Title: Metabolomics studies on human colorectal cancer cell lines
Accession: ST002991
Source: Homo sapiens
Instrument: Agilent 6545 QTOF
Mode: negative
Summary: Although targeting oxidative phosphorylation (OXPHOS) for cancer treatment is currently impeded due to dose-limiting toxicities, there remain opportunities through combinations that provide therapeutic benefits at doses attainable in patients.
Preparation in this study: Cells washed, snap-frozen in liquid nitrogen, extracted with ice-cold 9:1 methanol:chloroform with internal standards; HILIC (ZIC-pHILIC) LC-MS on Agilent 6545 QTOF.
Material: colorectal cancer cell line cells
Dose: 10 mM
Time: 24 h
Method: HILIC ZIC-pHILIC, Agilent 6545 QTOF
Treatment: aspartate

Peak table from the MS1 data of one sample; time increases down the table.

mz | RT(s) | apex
267.160 | 1365 | 2.1e3
88.988 | 1367 | 4.3e3
196.921 | 1367 | 2.3e3
234.940 | 1367 | 3.4e3
391.907 | 1367 | 3.2e3
293.911 | 1367 | 2.4e3
78.978 | 1369 | 3.0e3
228.931 | 1370 | 3.6e3
366.926 | 1370 | 3.2e3
234.923 | 1371 | 7.2e3
416.088 | 1371 | 3.4e3
244.906 | 1371 | 3.0e3
380.976 | 1371 | 2.7e3
137.951 | 1371 | 2.2e3
144.061 | 1372 | 2.1e3
130.993 | 1373 | 2.9e3
379.931 | 1373 | 2.0e3
239.158 | 1374 | 2.7e3
244.924 | 1374 | 2.0e3
174.971 | 1375 | 7.5e3
603.988 | 1375 | 2.3e3
214.931 | 1375 | 2.0e3
272.902 | 1376 | 2.9e3
257.925 | 1376 | 2.5e3
238.127 | 1376 | 2.1e3
331.001 | 1376 | 2.1e3
66.010 | 1377 | 2.0e3
188.939 | 1379 | 5.4e3
188.955 | 1379 | 3.1e3
128.035 | 1379 | 2.2e3
156.959 | 1379 | 5.2e3
287.953 | 1379 | 3.2e3
238.997 | 1379 | 2.3e3
165.018 | 1380 | 2.5e3
326.030 | 1380 | 2.5e3
417.096 | 1381 | 8.8e3
435.108 | 1382 | 2.5e3
336.920 | 1382 | 2.1e3
693.971 | 1382 | 2.0e3
293.891 | 1383 | 5.1e3
313.952 | 1383 | 3.9e3
352.098 | 1384 | 5.8e3
210.990 | 1384 | 2.8e3
233.942 | 1385 | 5.2e3
197.975 | 1385 | 2.2e3
189.032 | 1386 | 2.8e3
242.980 | 1386 | 2.1e3
137.936 | 1388 | 3.9e3
310.922 | 1389 | 4.7e3
370.869 | 1389 | 3.4e3
259.921 | 1390 | 2.0e3
313.930 | 1390 | 7.4e3
234.940 | 1390 | 3.9e3
312.900 | 1390 | 2.2e3
350.870 | 1390 | 2.1e3
147.029 | 1391 | 2.4e3
326.050 | 1391 | 2.1e3
288.969 | 1392 | 5.9e3
176.912 | 1392 | 2.2e3
191.036 | 1392 | 2.3e3
96.990 | 1393 | 5.0e3
214.914 | 1393 | 3.8e3
133.014 | 1394 | 2.3e3
311.901 | 1395 | 2.3e3
156.947 | 1396 | 8.7e3
196.921 | 1396 | 2.7e3
120.053 | 1396 | 5.8e3
238.978 | 1396 | 3.5e3
603.987 | 1396 | 2.0e3
209.976 | 1396 | 2.0e3
326.031 | 1397 | 3.0e3
234.940 | 1398 | 4.0e3
234.923 | 1398 | 7.6e3
223.170 | 1398 | 2.8e3
144.045 | 1399 | 3.4e3
330.979 | 1399 | 3.4e3
292.911 | 1400 | 9.3e3
352.098 | 1400 | 4.6e3
188.955 | 1400 | 2.7e3
188.035 | 1401 | 3.7e3
188.052 | 1401 | 2.0e3
155.962 | 1402 | 7.5e3
272.903 | 1402 | 4.3e3
228.950 | 1402 | 2.0e3
77.981 | 1403 | 3.7e3
267.160 | 1403 | 2.2e3
417.095 | 1404 | 8.3e3
394.998 | 1405 | 2.1e3
234.925 | 1406 | 7.5e3
312.901 | 1407 | 2.3e3
293.891 | 1408 | 4.2e3
293.911 | 1408 | 2.2e3
234.923 | 1409 | 6.6e3
77.970 | 1409 | 5.5e3
171.012 | 1409 | 2.0e3
239.158 | 1411 | 2.5e3
197.958 | 1411 | 4.2e3
122.983 | 1413 | 3.1e3
78.977 | 1413 | 2.6e3
238.996 | 1413 | 2.0e3
